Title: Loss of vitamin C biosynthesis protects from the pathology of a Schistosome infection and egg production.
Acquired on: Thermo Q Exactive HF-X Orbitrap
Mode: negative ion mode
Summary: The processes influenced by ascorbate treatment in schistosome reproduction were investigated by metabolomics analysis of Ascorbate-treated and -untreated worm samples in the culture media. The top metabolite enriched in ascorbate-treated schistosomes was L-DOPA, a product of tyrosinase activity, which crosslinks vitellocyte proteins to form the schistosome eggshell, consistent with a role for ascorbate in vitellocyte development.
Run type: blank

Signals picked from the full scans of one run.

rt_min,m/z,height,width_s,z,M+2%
10.13,87.045,4.9e5,6,-,-
10.13,140.986,8.8e4,30,-,-
10.15,255.237,2.3e5,10,-,-
10.15,225.438,9.0e4,29,-,-
10.17,119.059,1.5e5,14,-,-
10.17,121.055,1.2e5,22,-,-
10.17,283.257,6.5e4,8,-,-
10.19,165.059,4.3e5,14,1,-
10.19,141.048,7.4e4,14,-,-
10.19,155.037,7.3e4,10,-,-
10.21,164.979,3.9e5,7,-,-
10.21,165.015,3.2e5,13,-,-
10.21,236.024,1.5e5,8,-,-
10.21,111.009,1.3e5,22,-,-
10.21,137.987,1.3e5,39,-,-
10.21,77.040,8.9e4,9,-,-
10.21,98.967,7.4e4,20,-,-
10.21,265.148,7.0e4,30,-,-
10.23,119.037,3.0e5,7,-,-
10.23,135.030,1.8e5,10,-,-
10.23,297.153,9.8e4,38,-,-
10.23,198.992,7.5e4,22,-,-
10.23,270.216,5.7e4,27,-,-
10.23,156.030,5.3e4,44,-,-
10.23,362.121,5.1e4,17,-,-
10.23,210.007,5.1e4,7,-,-
10.25,165.023,2.6e5,24,-,-
10.25,170.997,1.9e5,30,-,-
10.25,139.007,1.6e5,24,-,-
10.25,139.043,1.5e5,8,-,-
10.25,319.024,1.3e5,8,-,-
10.25,121.005,1.2e5,6,-,-
10.25,119.011,1.1e5,7,-,-
10.25,327.181,9.1e4,13,-,-
10.25,154.967,5.7e4,7,-,-
10.25,140.072,5.7e4,41,-,-
10.25,165.002,4.6e4,26,-,-
10.27,174.937,2.5e5,8,-,-
10.27,252.915,2.5e5,8,-,-
10.27,270.925,2.4e5,8,-,-
10.27,343.995,7.6e4,28,-,-
10.27,117.986,5.7e4,9,-,-
10.27,192.911,5.6e4,24,-,-
10.27,299.002,4.6e4,13,-,-
10.29,75.009,3.2e5,334,-,-
10.29,336.899,2.5e5,50,1,-
10.29,282.948,1.6e5,26,-,-
10.29,298.922,1.2e5,26,-,-
10.29,194.928,1.0e5,6,-,-
10.29,291.083,9.0e4,8,-,-
10.29,225.440,9.0e4,17,-,-
10.29,348.105,7.8e4,9,-,-
10.29,283.353,4.8e4,22,-,-
10.29,158.046,4.6e4,21,-,-
10.31,261.073,3.8e5,13,1,-
10.31,440.133,1.4e5,17,1,-
10.31,407.902,6.6e4,20,-,-
10.31,121.027,6.2e4,9,-,-
10.31,165.040,6.2e4,37,-,-
10.31,243.062,5.6e4,24,-,-
10.31,330.921,5.5e4,32,-,-
10.33,127.897,5.0e4,13,-,-
10.35,165.016,2.6e5,20,-,-
10.35,113.036,4.7e4,48,-,-
10.37,198.954,1.6e5,67,-,-
10.37,90.995,8.3e4,7,-,-
10.37,227.165,7.2e4,56,-,-
10.37,366.927,6.5e4,10,-,-
10.37,88.990,5.1e4,14,-,-
10.39,247.057,9.0e4,8,-,-
10.40,275.089,1.1e6,7,1,-
10.40,210.972,2.2e5,10,-,-
10.40,158.009,2.0e5,9,-,-
10.40,165.026,1.0e5,29,-,-
10.40,270.939,9.1e4,13,-,-
10.40,209.976,6.1e4,15,-,-
10.40,119.038,5.3e4,10,-,-
10.42,88.988,9.9e5,10,-,-
10.42,288.950,4.0e5,10,-,-
10.42,157.051,9.7e4,64,-,-
10.42,287.953,9.4e4,13,-,-
10.42,203.056,9.3e4,8,-,-
10.42,132.995,6.7e4,8,-,-
10.42,155.037,6.7e4,24,-,-
10.42,282.208,5.7e4,34,-,-
10.42,300.491,5.3e4,118,-,-
10.44,325.184,4.1e5,19,-,-
10.44,311.169,3.5e5,34,-,-
10.44,178.963,2.3e5,13,-,-
10.44,281.249,2.0e5,315,-,-
10.44,291.084,1.8e5,6,-,-
10.44,339.200,1.7e5,22,-,-
10.44,285.271,1.3e5,14,-,-
10.44,272.922,9.4e4,8,-,-
10.44,358.851,9.4e4,10,-,-
10.44,418.779,6.5e4,9,-,-
10.44,124.004,6.5e4,46,-,-
10.44,210.008,4.8e4,19,-,-
10.46,168.981,3.3e5,10,-,-
10.46,271.925,1.0e5,8,-,-
